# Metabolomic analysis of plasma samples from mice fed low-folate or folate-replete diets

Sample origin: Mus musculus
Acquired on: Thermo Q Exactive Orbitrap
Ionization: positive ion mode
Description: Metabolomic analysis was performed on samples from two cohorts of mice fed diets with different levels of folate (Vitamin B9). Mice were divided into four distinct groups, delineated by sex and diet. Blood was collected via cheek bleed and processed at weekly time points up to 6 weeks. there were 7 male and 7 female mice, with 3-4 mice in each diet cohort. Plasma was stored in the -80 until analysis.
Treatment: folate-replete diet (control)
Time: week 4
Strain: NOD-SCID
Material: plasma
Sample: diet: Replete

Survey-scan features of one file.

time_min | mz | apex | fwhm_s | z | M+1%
6.25 | 118.091 | 2.5e6 | 16 | 1 | 11
6.25 | 118.092 | 1.2e6 | 13 | - | -
6.25 | 144.081 | 1.2e6 | 6 | - | -
6.27 | 198.087 | 3.6e6 | 16 | 1 | 11
6.27 | 473.177 | 1.3e6 | 13 | 1 | 24
6.29 | 248.149 | 1.8e6 | 19 | - | -
6.31 | 159.092 | 4.0e6 | 6 | - | -
6.31 | 109.063 | 2.5e6 | 6 | - | -
6.37 | 130.086 | 2.1e6 | 29 | 1 | 11
6.37 | 102.055 | 1.6e6 | 16 | - | -
6.39 | 150.058 | 6.8e7 | 15 | 1 | 6
6.39 | 133.032 | 3.2e7 | 15 | 1 | 5
6.39 | 104.053 | 9.7e6 | 14 | 1 | 5
6.39 | 141.066 | 7.0e6 | 15 | 1 | 6
6.39 | 759.570 | 6.9e6 | 107 | - | -
6.39 | 785.586 | 1.8e6 | 104 | - | -
6.41 | 156.072 | 3.1e7 | 15 | 1 | 0
6.41 | 138.049 | 1.3e7 | 16 | - | -
6.41 | 144.982 | 8.0e6 | 8 | - | -
6.41 | 109.063 | 3.9e6 | 10 | - | -
6.41 | 123.055 | 3.6e6 | 9 | 1 | 8
6.43 | 188.071 | 2.4e8 | 16 | 1 | 12
6.43 | 205.097 | 1.3e8 | 18 | 1 | 12
6.43 | 227.079 | 9.2e6 | 18 | 1 | 12
6.43 | 159.092 | 7.5e6 | 14 | 1 | 11
6.43 | 118.065 | 6.1e6 | 16 | 1 | 9
6.43 | 132.081 | 4.8e6 | 15 | 1 | 8
6.43 | 834.599 | 2.1e6 | 101 | - | -
6.43 | 243.053 | 1.9e6 | 20 | 1 | 12
6.43 | 164.092 | 1.7e6 | 14 | 1 | 9
6.43 | 130.065 | 1.4e6 | 15 | - | -
6.43 | 155.069 | 1.3e6 | 16 | - | -
6.43 | 249.061 | 1.3e6 | 22 | - | -
6.45 | 146.060 | 1.3e7 | 18 | 1 | 10
6.45 | 144.081 | 6.6e6 | 12 | 1 | 12
6.45 | 760.581 | 5.0e6 | 113 | - | -
6.45 | 784.582 | 3.6e6 | 109 | - | -
6.45 | 409.186 | 3.4e6 | 14 | 1 | 22
6.45 | 170.060 | 3.0e6 | 16 | 1 | 14
6.45 | 811.603 | 2.3e6 | 104 | - | -
6.47 | 143.073 | 1.4e6 | 18 | - | -
6.47 | 117.057 | 1.1e6 | 16 | 1 | 11
6.49 | 188.078 | 1.3e6 | 15 | - | -
6.51 | 878.103 | 1.4e6 | 36 | - | -
6.52 | 835.603 | 1.1e6 | 111 | - | -
6.56 | 125.071 | 2.0e6 | 9 | - | -
6.66 | 233.915 | 3.5e6 | 91 | - | -
6.66 | 231.170 | 1.3e6 | 19 | - | -
6.68 | 125.071 | 2.0e6 | 7 | 1 | 10
6.68 | 189.087 | 1.1e6 | 13 | 1 | 10
6.70 | 144.982 | 1.1e7 | 124 | - | -
6.70 | 138.055 | 1.8e6 | 13 | - | -
6.70 | 244.093 | 1.6e6 | 13 | - | -
6.72 | 112.051 | 3.1e6 | 14 | 1 | 5
6.74 | 322.187 | 1.2e6 | 20 | 1 | 18
6.76 | 235.913 | 3.3e6 | 91 | - | -
6.78 | 125.071 | 2.0e6 | 48 | - | -
6.82 | 119.016 | 1.1e6 | 13 | - | -
6.84 | 121.040 | 4.1e6 | 6 | 1 | 6
6.84 | 305.134 | 2.0e6 | 16 | 1 | 13
6.86 | 139.050 | 1.3e8 | 14 | 1 | 7
6.86 | 171.113 | 3.9e6 | 75 | - | -
6.86 | 204.134 | 1.3e6 | 16 | - | -
6.86 | 140.048 | 1.1e6 | 11 | - | -
6.86 | 280.139 | 1.1e6 | 15 | - | -
6.86 | 118.123 | 1.1e6 | 16 | - | -
6.94 | 104.071 | 1.5e7 | 6 | - | -
6.94 | 870.560 | 1.3e6 | 39 | 1 | 17
6.96 | 148.097 | 3.1e6 | 12 | 1 | 6
6.96 | 267.059 | 2.1e6 | 16 | 1 | 9
6.96 | 870.703 | 1.3e6 | 41 | - | -
6.96 | 95.060 | 1.2e6 | 234 | - | -
6.98 | 146.980 | 4.5e6 | 100 | - | -
7.02 | 104.071 | 1.7e7 | 7 | 1 | 4
7.02 | 140.054 | 3.7e6 | 7 | - | -
7.03 | 157.061 | 1.4e6 | 13 | 1 | 8
7.07 | 870.846 | 1.3e6 | 39 | - | -
7.09 | 130.086 | 1.4e7 | 13 | 1 | 7
7.15 | 72.081 | 2.9e7 | 5 | - | -
7.15 | 240.109 | 1.5e6 | 14 | 1 | 12
7.15 | 295.129 | 1.3e6 | 17 | 1 | 18
7.19 | 77.091 | 5.3e6 | 7 | - | -
7.19 | 261.144 | 2.8e6 | 20 | 1 | 13
7.21 | 118.086 | 1.2e8 | 14 | 1 | 0
7.21 | 119.090 | 6.4e6 | 13 | 1 | 3
7.23 | 72.081 | 3.2e7 | 5 | 1 | 5
7.23 | 170.092 | 1.9e7 | 12 | 1 | 8
7.23 | 124.100 | 1.2e7 | 13 | - | -
7.23 | 124.087 | 4.4e6 | 19 | 1 | 8
7.23 | 873.135 | 2.8e6 | 34 | - | -
7.23 | 872.992 | 2.1e6 | 25 | - | -
7.27 | 72.081 | 3.2e7 | 11 | 1 | 5
7.29 | 873.565 | 1.3e6 | 20 | - | -
7.31 | 892.860 | 1.8e6 | 25 | - | -
7.31 | 893.289 | 1.6e6 | 52 | - | -
7.31 | 872.849 | 1.4e6 | 34 | 1 | 35
7.31 | 927.240 | 1.4e6 | 25 | - | -
7.31 | 893.433 | 1.1e6 | 19 | - | -
7.33 | 892.717 | 1.2e6 | 31 | - | -
7.35 | 146.980 | 4.1e6 | 71 | - | -
7.37 | 893.146 | 2.1e6 | 40 | - | -
7.39 | 893.003 | 2.1e6 | 26 | 1 | 9
7.39 | 116.066 | 1.2e6 | 6 | - | -
7.43 | 873.278 | 2.1e6 | 35 | - | -
7.43 | 116.066 | 1.8e6 | 7 | - | -
7.43 | 327.158 | 1.3e6 | 18 | - | -
7.45 | 116.037 | 1.4e6 | 14 | - | -
7.47 | 70.065 | 8.9e6 | 13 | 1 | 8
7.47 | 219.019 | 1.3e6 | 13 | - | -
7.49 | 116.071 | 3.5e8 | 13 | 1 | 0
7.49 | 122.084 | 6.7e7 | 14 | - | -
7.49 | 117.074 | 2.0e7 | 13 | 1 | 2
7.49 | 75.076 | 5.3e6 | 8 | - | -
7.49 | 927.461 | 1.2e6 | 5 | - | -
7.49 | 834.716 | 1.1e6 | 5 | - | -
7.51 | 135.102 | 7.1e6 | 32 | - | -
7.51 | 121.081 | 2.3e6 | 13 | - | -
7.53 | 116.074 | 1.9e6 | 14 | 1 | 13
7.53 | 116.038 | 1.4e6 | 12 | - | -
7.55 | 136.076 | 2.5e6 | 4 | - | -
7.61 | 158.154 | 7.2e6 | 24 | 1 | 10
7.61 | 189.123 | 4.5e6 | 12 | 1 | 8
7.61 | 968.806 | 2.9e6 | 43 | - | -
7.63 | 968.361 | 2.7e6 | 38 | - | -
7.63 | 970.809 | 1.5e6 | 37 | - | -
7.68 | 174.085 | 7.4e6 | 6 | - | -
7.68 | 968.695 | 4.0e6 | 34 | - | -
7.68 | 968.250 | 1.9e6 | 29 | - | -
7.70 | 182.081 | 7.1e7 | 14 | 1 | 10
7.70 | 136.076 | 3.3e7 | 14 | 1 | 9
7.70 | 119.049 | 6.3e6 | 13 | 1 | 8
7.70 | 147.044 | 6.2e6 | 14 | 1 | 10
7.70 | 970.476 | 2.9e6 | 34 | - | -
7.70 | 970.587 | 2.4e6 | 38 | - | -
7.72 | 165.055 | 2.7e7 | 14 | 1 | 10
7.72 | 192.108 | 2.3e7 | 13 | - | -
7.72 | 123.044 | 1.1e7 | 14 | 1 | 8
7.72 | 130.068 | 3.5e6 | 13 | - | -
7.72 | 127.076 | 2.0e6 | 13 | - | -
7.74 | 170.092 | 1.6e7 | 18 | 1 | 8
7.74 | 145.100 | 8.2e6 | 13 | - | -
7.74 | 229.155 | 2.1e6 | 14 | 1 | 13
7.74 | 156.074 | 1.6e6 | 14 | - | -
7.74 | 191.105 | 1.4e6 | 14 | - | -
7.76 | 968.584 | 4.6e6 | 26 | - | -
7.76 | 968.473 | 4.3e6 | 26 | - | -
7.76 | 970.698 | 2.1e6 | 47 | - | -
7.76 | 968.918 | 2.0e6 | 33 | - | -
7.76 | 970.142 | 1.7e6 | 27 | - | -
7.76 | 146.081 | 1.6e6 | 12 | - | -
7.78 | 970.253 | 2.2e6 | 31 | - | -
7.80 | 970.919 | 1.5e6 | 22 | - | -
7.80 | 873.327 | 1.3e6 | 9 | - | -
7.88 | 162.166 | 1.4e6 | 15 | - | -
7.90 | 970.364 | 2.6e6 | 41 | - | -
7.90 | 873.628 | 1.4e6 | 33 | - | -
7.90 | 273.108 | 1.3e6 | 20 | 1 | 19
7.90 | 873.827 | 1.2e6 | 24 | - | -
7.94 | 162.112 | 4.9e8 | 8 | 1 | 8
7.94 | 124.087 | 2.1e6 | 209 | - | -
7.94 | 873.929 | 1.1e6 | 22 | 1 | 75
7.96 | 969.028 | 2.4e6 | 25 | - | -
7.96 | 873.424 | 2.2e6 | 65 | - | -
7.96 | 163.110 | 1.8e6 | 11 | - | -
7.98 | 160.133 | 5.4e7 | 12 | 1 | 8
7.98 | 146.118 | 7.1e6 | 11 | 1 | 8
7.98 | 162.106 | 3.0e6 | 11 | - | -
7.98 | 875.231 | 1.5e6 | 10 | - | -
7.98 | 162.122 | 1.1e6 | 13 | - | -
8.00 | 162.058 | 1.9e6 | 7 | - | -
8.02 | 873.528 | 2.4e6 | 33 | - | -
8.04 | 279.101 | 4.1e6 | 11 | 1 | 10
8.16 | 203.139 | 2.8e6 | 13 | 1 | 10
8.20 | 175.108 | 4.7e6 | 13 | 1 | 7
8.20 | 104.071 | 3.0e6 | 13 | 1 | 4
8.20 | 148.097 | 1.2e6 | 14 | - | -
8.24 | 106.086 | 1.2e7 | 6 | - | -
8.26 | 166.053 | 1.3e7 | 12 | 1 | 5
8.26 | 188.035 | 2.4e6 | 11 | 1 | 5
8.28 | 149.027 | 1.8e6 | 11 | - | -
8.28 | 173.092 | 1.4e6 | 14 | 1 | 9
8.28 | 244.129 | 1.2e6 | 28 | - | -
8.34 | 106.086 | 3.5e7 | 6 | - | -
8.34 | 247.129 | 3.2e6 | 12 | 1 | 11
8.39 | 234.077 | 1.2e7 | 44 | 1 | 7
8.39 | 250.051 | 2.2e6 | 123 | - | -
8.41 | 106.086 | 3.8e7 | 9 | 1 | 4
8.41 | 88.076 | 3.1e6 | 18 | 1 | 5
8.43 | 203.053 | 8.4e6 | 18 | 1 | 7
8.43 | 205.068 | 1.3e6 | 11 | - | -
8.53 | 148.097 | 1.2e6 | 12 | - | -
8.55 | 241.129 | 1.3e6 | 9 | 1 | 12
8.59 | 174.087 | 1.9e6 | 13 | 1 | 11
8.61 | 200.103 | 2.5e6 | 9 | 1 | 8
8.67 | 380.048 | 1.1e6 | 10 | 1 | 16
8.69 | 302.071 | 1.5e7 | 10 | 1 | 6
8.69 | 301.074 | 3.6e6 | 12 | - | -
8.75 | 386.146 | 8.4e6 | 9 | 1 | 15
8.75 | 385.150 | 2.2e6 | 10 | - | -
8.75 | 713.065 | 1.5e6 | 8 | - | -
8.75 | 711.068 | 1.3e6 | 8 | 1 | 16
8.75 | 191.103 | 1.3e6 | 13 | - | -
8.75 | 715.062 | 1.1e6 | 9 | - | -
8.77 | 198.097 | 9.1e6 | 7 | 1 | 6
8.77 | 180.087 | 4.2e6 | 7 | 1 | 6
8.77 | 252.108 | 4.0e6 | 9 | 1 | 10
8.77 | 282.118 | 3.9e6 | 9 | 1 | 14
8.77 | 85.028 | 1.5e6 | 7 | - | -
8.77 | 145.050 | 1.5e6 | 7 | - | -
8.77 | 162.076 | 1.3e6 | 8 | - | -
8.77 | 446.053 | 1.1e6 | 9 | - | -
8.77 | 338.050 | 1.1e6 | 9 | - | -
8.78 | 110.071 | 1.4e6 | 6 | - | -
8.80 | 212.095 | 1.7e8 | 35 | 1 | 8
8.80 | 120.066 | 7.0e7 | 3 | 1 | 5
8.80 | 125.076 | 7.9e6 | 5 | - | -
8.80 | 786.599 | 7.5e6 | 85 | 1 | 54
8.80 | 307.026 | 4.9e6 | 7 | - | -
8.80 | 810.599 | 4.0e6 | 36 | - | -
8.80 | 761.586 | 2.3e6 | 36 | - | -
8.80 | 495.076 | 1.4e6 | 6 | - | -
8.80 | 306.030 | 1.2e6 | 7 | - | -
8.82 | 203.053 | 3.6e7 | 8 | 1 | 7
8.82 | 74.060 | 1.2e7 | 6 | 1 | 4
8.82 | 244.079 | 3.8e6 | 7 | - | -
8.82 | 407.075 | 2.9e6 | 8 | 1 | 14
8.82 | 286.139 | 1.5e6 | 9 | - | -
8.82 | 812.612 | 1.1e6 | 24 | - | -
8.84 | 120.066 | 8.5e7 | 6 | 1 | 4
8.84 | 102.055 | 2.2e7 | 9 | 1 | 4
8.84 | 392.104 | 2.2e6 | 7 | 1 | 19
8.84 | 488.178 | 2.2e6 | 9 | 1 | 21
8.84 | 90.055 | 2.1e6 | 3 | - | -
8.86 | 118.079 | 1.2e7 | 5 | - | -
8.86 | 336.087 | 2.3e6 | 10 | - | -
8.86 | 107.065 | 1.9e6 | 9 | - | -
8.86 | 78.067 | 1.7e6 | 9 | - | -
8.86 | 362.083 | 1.6e6 | 14 | - | -
8.88 | 156.069 | 1.1e6 | 6 | - | -
8.90 | 90.055 | 9.8e6 | 5 | - | -
8.90 | 803.408 | 1.3e6 | 5 | - | -
8.92 | 258.110 | 2.6e8 | 14 | 1 | 9
8.92 | 156.077 | 1.9e8 | 22 | 1 | 7
8.92 | 110.071 | 2.7e7 | 22 | 1 | 6
8.92 | 280.092 | 7.2e6 | 10 | - | -
8.92 | 446.158 | 2.1e6 | 16 | - | -
8.92 | 184.073 | 1.6e6 | 23 | - | -
8.94 | 133.074 | 7.7e6 | 7 | - | -
8.94 | 132.072 | 5.6e6 | 10 | - | -
8.94 | 178.059 | 3.1e6 | 10 | - | -
8.94 | 343.164 | 2.4e6 | 14 | 1 | 12
8.94 | 132.037 | 2.2e6 | 15 | - | -
8.94 | 104.107 | 1.6e6 | 14 | - | -
8.94 | 803.349 | 1.3e6 | 6 | - | -
8.94 | 125.000 | 1.3e6 | 9 | - | -
8.94 | 970.810 | 1.2e6 | 7 | - | -
8.96 | 157.074 | 2.2e6 | 22 | - | -
8.96 | 263.146 | 1.7e6 | 9 | - | -
8.96 | 164.091 | 1.6e6 | 22 | - | -
8.96 | 187.070 | 1.2e6 | 12 | - | -
8.96 | 296.065 | 1.2e6 | 8 | - | -
8.98 | 132.077 | 8.1e8 | 10 | 1 | 5
8.98 | 165.088 | 7.1e7 | 15 | - | -
8.98 | 114.066 | 3.3e6 | 10 | - | -
9.00 | 90.055 | 3.8e7 | 6 | 1 | 4
9.00 | 118.079 | 1.6e7 | 17 | - | -
9.00 | 803.173 | 1.2e6 | 12 | - | -
9.02 | 441.162 | 6.0e6 | 13 | 1 | 20
9.02 | 73.065 | 1.1e6 | 289 | - | -
9.03 | 164.085 | 3.2e6 | 22 | - | -
9.05 | 90.055 | 4.5e7 | 7 | 1 | 4
9.05 | 132.066 | 1.8e7 | 10 | 1 | 6
9.05 | 94.062 | 2.9e6 | 10 | - | -
9.05 | 129.066 | 2.6e6 | 10 | - | -
9.05 | 318.129 | 1.8e6 | 16 | - | -
9.05 | 95.060 | 1.5e6 | 122 | - | -
9.05 | 190.119 | 1.1e6 | 10 | - | -
9.07 | 458.167 | 1.6e6 | 12 | 1 | 22
9.07 | 217.129 | 1.3e6 | 10 | - | -
9.13 | 230.096 | 2.6e6 | 10 | 1 | 14
9.13 | 281.030 | 2.4e6 | 13 | - | -
9.13 | 306.030 | 1.7e6 | 10 | - | -
9.15 | 203.053 | 5.8e7 | 10 | 1 | 7
9.15 | 391.101 | 1.6e7 | 13 | 1 | 14
9.15 | 307.026 | 6.1e6 | 10 | 1 | 7
9.15 | 244.079 | 4.8e6 | 10 | 1 | 7
9.15 | 390.105 | 3.9e6 | 14 | - | -
9.15 | 407.075 | 2.3e6 | 15 | 1 | 15
9.17 | 234.077 | 1.1e7 | 16 | 1 | 8
9.17 | 386.146 | 4.9e6 | 10 | - | -
9.17 | 304.150 | 4.0e6 | 8 | 1 | 14
9.17 | 293.705 | 1.3e6 | 13 | 2 | 32
9.17 | 385.149 | 1.1e6 | 9 | - | -
9.19 | 147.076 | 6.7e7 | 3 | - | -
9.19 | 309.129 | 5.7e6 | 10 | 1 | 10
9.19 | 250.051 | 1.7e6 | 34 | - | -
9.23 | 101.071 | 5.6e6 | 5 | - | -
9.23 | 130.044 | 1.2e6 | 6 | - | -
9.25 | 189.123 | 2.3e6 | 12 | - | -
9.25 | 331.111 | 1.1e6 | 9 | - | -
9.27 | 169.058 | 2.0e7 | 10 | 1 | 5
9.27 | 151.048 | 4.8e6 | 10 | - | -
9.27 | 229.118 | 4.2e6 | 12 | 1 | 10
9.27 | 152.032 | 2.5e6 | 10 | - | -
9.27 | 146.092 | 2.2e6 | 9 | - | -
9.27 | 130.044 | 1.6e6 | 13 | - | -
9.27 | 132.102 | 1.2e6 | 12 | - | -
9.29 | 185.032 | 1.5e6 | 10 | - | -
9.30 | 147.069 | 1.1e6 | 15 | - | -
9.30 | 191.040 | 1.1e6 | 8 | - | -
9.32 | 126.022 | 4.8e6 | 5 | - | -
9.34 | 130.050 | 3.1e8 | 15 | 1 | 6
9.34 | 147.076 | 3.0e8 | 15 | 1 | 0
9.34 | 84.044 | 2.4e7 | 15 | 1 | 4
9.34 | 148.080 | 1.6e7 | 15 | 1 | 10
9.34 | 101.071 | 7.9e6 | 10 | 1 | 5
9.34 | 171.076 | 5.8e6 | 15 | 1 | 9
9.34 | 148.074 | 2.3e6 | 15 | - | -
9.34 | 358.164 | 1.3e6 | 14 | - | -
9.38 | 147.072 | 1.6e6 | 12 | - | -
9.38 | 130.011 | 1.3e6 | 15 | - | -
9.38 | 147.029 | 1.1e6 | 15 | - | -
9.40 | 190.119 | 1.9e6 | 12 | - | -
9.40 | 131.047 | 1.2e6 | 15 | - | -
9.42 | 135.102 | 6.5e6 | 721 | - | -
9.48 | 126.022 | 3.0e7 | 13 | 1 | 2
9.48 | 148.004 | 1.1e6 | 16 | - | -
9.50 | 133.061 | 6.5e6 | 11 | 1 | 5
9.52 | 176.103 | 2.0e6 | 12 | - | -
9.58 | 155.043 | 1.9e6 | 13 | - | -
9.60 | 118.086 | 2.6e6 | 54 | 1 | 6
9.65 | 227.114 | 1.3e6 | 12 | - | -
9.71 | 219.098 | 5.5e6 | 12 | 1 | 8
9.73 | 203.053 | 1.1e6 | 18 | - | -
9.75 | 234.077 | 8.0e6 | 20 | 1 | 8
9.75 | 250.051 | 2.4e6 | 17 | 1 | 9
9.77 | 204.134 | 1.4e6 | 21 | 1 | 9
9.79 | 76.039 | 1.7e6 | 9 | - | -
9.79 | 88.039 | 1.2e6 | 11 | - | -
9.79 | 175.071 | 1.2e6 | 9 | - | -
9.81 | 106.050 | 1.2e7 | 9 | 1 | 4
9.81 | 118.061 | 8.7e6 | 9 | 1 | 3
9.81 | 110.057 | 2.1e6 | 9 | - | -
9.91 | 154.074 | 7.8e6 | 12 | - | -
9.91 | 136.064 | 3.5e6 | 11 | - | -
9.91 | 387.190 | 1.1e6 | 13 | 1 | 21
9.93 | 159.076 | 1.4e8 | 14 | 1 | 7
9.93 | 176.103 | 1.2e8 | 13 | 1 | 7
9.93 | 113.071 | 6.8e6 | 14 | 1 | 6
9.93 | 184.073 | 6.2e6 | 19 | 1 | 6
9.93 | 148.060 | 3.1e6 | 12 | - | -
9.93 | 116.071 | 2.3e6 | 16 | - | -
9.93 | 373.180 | 1.8e6 | 9 | 1 | 17
9.93 | 70.065 | 1.5e6 | 13 | - | -
9.93 | 114.055 | 1.4e6 | 12 | - | -
9.93 | 141.066 | 1.2e6 | 13 | - | -
9.93 | 351.198 | 1.1e6 | 9 | - | -
9.95 | 198.085 | 3.3e7 | 14 | 1 | 7
9.95 | 214.059 | 3.6e6 | 15 | - | -
9.95 | 115.087 | 2.1e6 | 12 | - | -
9.95 | 200.103 | 1.3e6 | 11 | - | -
9.95 | 160.074 | 1.1e6 | 11 | - | -
9.97 | 249.108 | 1.4e6 | 11 | - | -
9.99 | 177.101 | 1.3e6 | 13 | - | -
9.99 | 220.067 | 1.1e6 | 13 | - | -
10.07 | 144.066 | 4.7e6 | 9 | 1 | 6
10.09 | 162.076 | 8.6e6 | 11 | 1 | 6
10.11 | 139.055 | 2.4e6 | 9 | - | -
10.18 | 243.109 | 1.1e6 | 13 | 1 | 11
10.20 | 104.107 | 1.8e7 | 5 | - | -
10.24 | 286.151 | 2.1e6 | 11 | 1 | 13
10.28 | 235.913 | 1.6e6 | 100 | - | -
10.30 | 276.119 | 1.7e7 | 11 | 1 | 11
10.32 | 104.107 | 4.9e7 | 12 | 1 | 0
10.32 | 105.110 | 2.7e6 | 13 | 1 | 6
10.32 | 298.101 | 2.4e6 | 11 | 1 | 12
10.34 | 212.043 | 1.1e6 | 11 | - | -
10.36 | 205.082 | 3.2e6 | 11 | 1 | 7
10.38 | 305.145 | 3.3e6 | 12 | 1 | 13
10.44 | 144.982 | 6.4e6 | 143 | - | -
10.44 | 146.980 | 2.9e6 | 141 | - | -
10.44 | 233.915 | 1.6e6 | 103 | 1 | 7
10.60 | 309.165 | 1.6e6 | 13 | 1 | 13
10.62 | 235.092 | 2.7e6 | 11 | 1 | 9
10.64 | 241.031 | 4.2e6 | 15 | 1 | 7
10.64 | 250.051 | 1.8e6 | 40 | - | -
10.64 | 263.013 | 1.5e6 | 13 | 1 | 8
10.66 | 156.077 | 6.4e6 | 10 | - | -
10.66 | 245.038 | 1.5e6 | 15 | - | -
10.74 | 276.155 | 6.3e6 | 8 | 1 | 12
10.78 | 262.103 | 1.8e6 | 7 | 1 | 9
11.15 | 337.171 | 4.1e6 | 12 | 1 | 13
11.21 | 309.165 | 1.8e6 | 13 | 1 | 16
11.29 | 254.161 | 1.2e6 | 26 | - | -
11.35 | 175.144 | 1.3e6 | 15 | - | -
11.43 | 203.150 | 8.2e6 | 17 | 1 | 8
11.49 | 221.149 | 1.2e6 | 13 | - | -
11.55 | 427.095 | 4.2e6 | 11 | 1 | 14
11.55 | 430.098 | 1.2e6 | 11 | 1 | 43
11.65 | 304.161 | 5.8e6 | 11 | 1 | 13
